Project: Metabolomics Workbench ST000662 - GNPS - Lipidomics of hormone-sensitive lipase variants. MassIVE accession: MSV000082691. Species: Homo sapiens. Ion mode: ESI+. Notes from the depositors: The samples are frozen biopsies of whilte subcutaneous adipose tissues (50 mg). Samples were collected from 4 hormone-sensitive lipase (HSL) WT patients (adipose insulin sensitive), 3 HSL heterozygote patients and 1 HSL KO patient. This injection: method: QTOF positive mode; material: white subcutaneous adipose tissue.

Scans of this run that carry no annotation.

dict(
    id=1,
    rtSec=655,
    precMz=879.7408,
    mz_array=[265.2530, 552.5041, 575.5021, 576.5089, 577.5179, 578.5223, 579.5292, 580.5346, 597.4845, 599.4993, 603.5312, 604.5375, 605.5468, 606.5518, 608.5668, 623.5002, 862.7893, 877.0176],
    intensity_array=[3, 2, 3, 2, 58, 99, 76, 92, 3, 2, 8, 14, 63, 100, 2, 2, 5, 4]
)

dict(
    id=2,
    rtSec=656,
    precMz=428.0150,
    mz_array=[137.0963, 163.1144, 164.0839, 165.0911, 166.0951, 179.1070, 187.1165, 189.0893, 190.0999, 191.1077, 203.1049, 204.1122, 205.1213, 206.1299, 217.1263, 219.1387, 386.3514, 400.3609],
    intensity_array=[6, 9, 31, 100, 22, 5, 5, 6, 5, 6, 9, 6, 15, 7, 5, 6, 6, 9]
)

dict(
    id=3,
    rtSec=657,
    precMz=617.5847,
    mz_array=[135.1170, 265.2520, 279.2695, 430.3741, 484.1339, 497.1375, 498.1490, 499.1537, 544.1616, 557.1671, 558.1639, 559.1710, 599.4884, 615.2260, 615.6000],
    intensity_array=[6, 6, 6, 5, 6, 4, 19, 37, 5, 14, 100, 28, 4, 6, 4]
)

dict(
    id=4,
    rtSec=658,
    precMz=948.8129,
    mz_array=[59.0640, 277.2148, 491.3726, 493.3907, 517.4252, 531.4048, 587.5029, 601.5182, 603.5315, 615.4942, 631.4901, 649.5147, 651.5367, 773.6250, 879.7382, 897.7491, 913.7507, 931.7734],
    intensity_array=[42, 9, 24, 9, 7, 13, 7, 19, 96, 100, 18, 18, 8, 83, 9, 50, 11, 12]
)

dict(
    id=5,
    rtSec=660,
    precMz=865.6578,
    mz_array=[552.5084, 563.5035, 564.5049, 565.5176, 566.5210, 577.5177, 578.5206, 579.5262, 580.5318, 583.5240, 591.5335, 592.5381, 605.5489, 606.5514, 607.5518, 797.6258, 848.7797, 865.6469],
    intensity_array=[3, 14, 32, 60, 97, 45, 76, 9, 10, 3, 48, 100, 9, 21, 5, 4, 4, 17]
)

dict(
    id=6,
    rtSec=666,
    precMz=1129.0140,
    mz_array=[547.4729, 549.4866, 573.4859, 575.5016, 577.5188, 599.5027, 601.5182, 603.5330, 605.5466, 619.5621, 621.5801, 829.7209, 837.7320, 855.7432, 857.7567, 883.7728, 1111.9810, 1129.0095],
    intensity_array=[2, 5, 12, 15, 12, 11, 11, 5, 2, 2, 3, 10, 2, 42, 4, 3, 3, 100]
)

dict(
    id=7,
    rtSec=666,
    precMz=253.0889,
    mz_array=[59.0647, 88.9382, 114.9524, 116.9689, 134.9793, 152.9891, 195.0364, 253.0888],
    intensity_array=[52, 4, 4, 100, 8, 4, 96, 10]
)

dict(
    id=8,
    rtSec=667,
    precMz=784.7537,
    mz_array=[184.0722, 236.2381, 262.2519, 264.2675, 280.2610, 500.4809, 502.4990, 524.4717, 528.5051, 539.4876, 556.5408, 725.1049, 782.2621, 782.2838, 784.7503],
    intensity_array=[2, 2, 2, 17, 1, 1, 10, 1, 2, 1, 1, 1, 1, 1, 100]
)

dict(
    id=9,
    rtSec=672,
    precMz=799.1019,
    mz_array=[217.0180, 393.0363, 411.0473, 525.4781, 587.0654, 605.0757, 799.1070],
    intensity_array=[60, 4, 100, 2, 6, 28, 16]
)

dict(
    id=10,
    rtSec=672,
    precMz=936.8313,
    mz_array=[550.4902, 551.4939, 577.5179, 578.5219, 579.5259, 605.5499, 606.5533, 607.5574, 633.5808, 634.5843, 635.5912, 636.6003, 637.6035, 661.6122, 662.6159, 663.6190, 690.6448, 691.6502],
    intensity_array=[22, 18, 23, 59, 52, 20, 51, 61, 20, 57, 100, 86, 100, 18, 58, 78, 11, 17]
)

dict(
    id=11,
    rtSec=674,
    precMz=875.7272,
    mz_array=[263.2366, 265.2524, 574.4899, 575.5023, 576.5054, 577.5172, 578.5202, 601.5179, 602.5211, 603.5330, 604.5358, 840.7504, 858.7607, 873.0087],
    intensity_array=[4, 3, 2, 64, 100, 51, 82, 53, 97, 11, 22, 4, 25, 5]
)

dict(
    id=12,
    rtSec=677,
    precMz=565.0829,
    mz_array=[116.9685, 195.0356, 268.9495, 310.9960, 329.0072, 353.0446, 371.0540, 565.0800],
    intensity_array=[4, 28, 3, 6, 17, 3, 100, 8]
)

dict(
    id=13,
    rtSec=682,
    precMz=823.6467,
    mz_array=[522.4574, 523.4709, 524.4742, 549.4862, 550.4904, 551.5005, 552.5051, 577.5172, 578.5209, 606.5510, 806.7278],
    intensity_array=[3, 38, 67, 48, 100, 7, 14, 26, 57, 2, 3]
)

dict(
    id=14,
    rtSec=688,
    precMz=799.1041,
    mz_array=[217.0177, 411.0455, 587.0594, 605.0724, 799.0995],
    intensity_array=[51, 100, 6, 35, 15]
)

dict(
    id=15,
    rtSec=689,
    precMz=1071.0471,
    mz_array=[504.5124, 522.5175, 532.5372, 760.7513, 786.7675, 788.7838, 804.7720, 806.7997, 814.7997, 816.8112, 832.8112, 842.7030, 842.8329, 870.8629, 876.9810, 1019.8943, 1052.9918, 1071.0354],
    intensity_array=[2, 1, 1, 1, 13, 18, 2, 3, 14, 1, 3, 1, 4, 2, 2, 6, 1, 100]
)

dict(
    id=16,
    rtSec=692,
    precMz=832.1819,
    mz_array=[355.0712, 498.1481, 521.1409, 535.4700, 561.4843, 573.4836, 575.5029, 579.1481, 594.1680, 638.1588, 656.1669, 832.1872],
    intensity_array=[1, 1, 3, 1, 1, 1, 1, 1, 7, 24, 3, 100]
)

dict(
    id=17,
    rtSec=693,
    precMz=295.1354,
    mz_array=[114.9529, 116.9689, 134.9788, 152.9893, 195.0363, 237.0832, 295.1360],
    intensity_array=[2, 65, 7, 3, 93, 100, 4]
)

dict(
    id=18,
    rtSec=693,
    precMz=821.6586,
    mz_array=[263.2355, 520.4394, 521.4540, 522.4586, 523.4714, 524.4739, 547.4703, 548.4734, 549.4849, 550.4899, 575.5016, 576.5052, 577.5145, 578.5198, 603.5333, 604.5376, 804.7150, 819.1345],
    intensity_array=[2, 3, 39, 72, 32, 61, 52, 100, 26, 51, 30, 77, 9, 21, 6, 18, 7, 4]
)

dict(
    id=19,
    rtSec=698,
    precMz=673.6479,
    mz_array=[83.0876, 97.1035, 373.3823, 391.3905, 521.1403, 555.1678, 557.1640, 559.1403, 579.1476, 594.1631, 614.1796, 615.1808, 616.1737, 638.1606, 656.1750, 671.4864, 673.6483],
    intensity_array=[1, 1, 1, 1, 1, 1, 1, 1, 1, 1, 16, 1, 17, 5, 1, 1, 100]
)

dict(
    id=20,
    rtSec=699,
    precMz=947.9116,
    mz_array=[59.0640, 575.5010, 576.5070, 577.5162, 578.5221, 601.5156, 602.5195, 603.5328, 604.5392, 647.6330, 648.6353, 649.6478, 650.6502, 673.6479, 674.6509, 675.6632, 676.6674, 930.8888],
    intensity_array=[10, 9, 13, 6, 9, 5, 10, 8, 11, 38, 100, 6, 12, 6, 17, 6, 16, 14]
)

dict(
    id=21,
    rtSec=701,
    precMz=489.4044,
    mz_array=[59.0639, 116.9696, 166.0960, 167.0698, 195.0365, 217.0161, 237.0831, 253.0978, 295.1364, 369.0911, 429.0972, 429.3663, 431.1110, 431.1780, 431.3516, 447.3637, 471.3891, 489.4045],
    intensity_array=[26, 1, 1, 1, 6, 1, 8, 1, 3, 2, 2, 4, 1, 1, 6, 1, 1, 100]
)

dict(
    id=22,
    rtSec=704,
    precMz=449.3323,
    mz_array=[59.0641, 116.9693, 149.0246, 150.0280, 195.0361, 254.9982, 345.0079, 389.0809, 449.3390],
    intensity_array=[100, 3, 2, 2, 9, 4, 3, 5, 70]
)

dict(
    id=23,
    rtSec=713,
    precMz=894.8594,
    mz_array=[262.2531, 264.2687, 392.3896, 549.4868, 573.4879, 575.5005, 593.5488, 597.4861, 599.5024, 607.5635, 612.6064, 614.6223, 621.5780, 623.5004, 877.7283, 892.0027, 894.8629],
    intensity_array=[9, 3, 1, 1, 1, 1, 1, 2, 2, 1, 12, 3, 1, 1, 2, 1, 100]
)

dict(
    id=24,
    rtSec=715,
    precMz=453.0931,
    mz_array=[187.0363, 217.0180, 259.0650, 453.0936],
    intensity_array=[5, 31, 100, 28]
)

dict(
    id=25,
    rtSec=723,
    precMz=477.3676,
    mz_array=[59.0642, 116.9705, 195.0355, 217.0170, 394.2188, 417.0530, 417.1594, 442.3181, 460.2645, 460.2826, 477.3700],
    intensity_array=[80, 2, 10, 2, 2, 3, 3, 3, 3, 5, 100]
)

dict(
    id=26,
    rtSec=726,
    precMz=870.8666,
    mz_array=[261.2207, 264.2688, 549.4860, 571.4713, 573.4869, 575.5016, 597.4871, 599.5009, 601.5177, 614.6216, 625.5193, 835.7143, 853.7270, 867.9885, 870.8608],
    intensity_array=[3, 12, 13, 13, 71, 41, 32, 43, 3, 14, 3, 4, 35, 4, 100]
)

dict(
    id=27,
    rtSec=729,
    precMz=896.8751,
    mz_array=[262.2527, 264.2687, 549.4880, 575.5028, 577.5183, 597.4866, 599.5022, 601.5175, 612.6066, 614.6227, 623.5031, 625.5198, 861.7322, 879.7422, 893.9037, 896.8760],
    intensity_array=[3, 10, 2, 22, 3, 20, 56, 19, 2, 13, 7, 3, 3, 28, 4, 100]
)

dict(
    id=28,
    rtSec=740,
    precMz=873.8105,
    mz_array=[263.2371, 573.4877, 574.4914, 575.5037, 576.5067, 577.5187, 578.5222, 599.5018, 600.5069, 601.5184, 602.5223, 838.7372, 856.7474, 870.9997],
    intensity_array=[3, 20, 40, 52, 100, 7, 12, 30, 64, 15, 31, 5, 44, 4]
)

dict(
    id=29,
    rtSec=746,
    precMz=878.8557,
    mz_array=[576.5062, 577.5184, 578.5223, 579.5278, 580.5341, 581.5398, 603.5335, 604.5374, 605.5451, 861.7821, 876.0026],
    intensity_array=[4, 60, 68, 100, 3, 2, 10, 40, 83, 5, 5]
)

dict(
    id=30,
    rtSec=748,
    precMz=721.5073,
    mz_array=[59.0641, 397.2738, 451.2162, 522.1465, 577.1205, 580.5389, 602.1292, 606.5533, 616.1772, 617.1613, 660.1426, 661.1423, 679.1533, 719.2114, 721.5036],
    intensity_array=[5, 1, 2, 2, 1, 5, 1, 1, 1, 3, 1, 17, 4, 1, 100]
)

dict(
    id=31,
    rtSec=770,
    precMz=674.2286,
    mz_array=[557.1639, 614.1809, 616.1771, 674.2294],
    intensity_array=[5, 31, 100, 23]
)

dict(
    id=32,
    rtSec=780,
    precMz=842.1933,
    mz_array=[586.1714, 604.1727, 605.1466, 619.1604, 620.1699, 630.1548, 632.1700, 648.1669, 664.1624, 824.0443, 824.1873, 842.1962],
    intensity_array=[3, 3, 3, 16, 4, 9, 3, 100, 4, 2, 16, 87]
)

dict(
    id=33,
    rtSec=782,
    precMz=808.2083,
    mz_array=[555.1669, 614.1820, 616.1763, 808.2081],
    intensity_array=[2, 91, 12, 100]
)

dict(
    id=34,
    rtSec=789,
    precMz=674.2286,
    mz_array=[557.1624, 614.1809, 616.1768, 674.2292],
    intensity_array=[4, 25, 100, 23]
)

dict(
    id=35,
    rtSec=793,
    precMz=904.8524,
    mz_array=[577.5170, 602.5240, 603.5334, 604.5375, 605.5482, 606.5527, 607.5625, 631.5652, 887.8065],
    intensity_array=[6, 3, 49, 24, 100, 3, 4, 6, 4]
)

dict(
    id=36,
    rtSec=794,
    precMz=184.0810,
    mz_array=[59.0649, 82.9990, 84.0011, 84.0844, 101.0093, 101.1091, 101.9535, 101.9719, 111.0047, 119.0212, 124.0252, 125.0273, 142.0337, 142.0562, 143.0202, 143.0552, 161.0648, 184.0815],
    intensity_array=[9, 100, 3, 10, 60, 17, 4, 6, 35, 4, 61, 8, 6, 4, 7, 43, 3, 11]
)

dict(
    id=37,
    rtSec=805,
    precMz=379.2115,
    mz_array=[101.0618, 143.1549, 149.0237, 154.9330, 172.9427, 195.0372, 196.9438, 198.9591, 214.9539, 232.9645, 236.1393, 256.9648, 257.0009, 258.9428, 258.9655, 275.0102, 296.1634, 318.9796],
    intensity_array=[5, 6, 50, 15, 5, 6, 12, 8, 100, 4, 5, 20, 31, 8, 22, 7, 8, 5]
)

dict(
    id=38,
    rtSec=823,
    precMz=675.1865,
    mz_array=[498.1480, 555.1469, 557.1616, 558.1658, 571.1776, 615.1804, 616.1761, 617.1782, 675.1917],
    intensity_array=[5, 3, 4, 4, 10, 30, 36, 100, 56]
)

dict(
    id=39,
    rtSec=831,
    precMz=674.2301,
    mz_array=[557.1631, 614.1806, 616.1765, 674.2287],
    intensity_array=[5, 26, 100, 23]
)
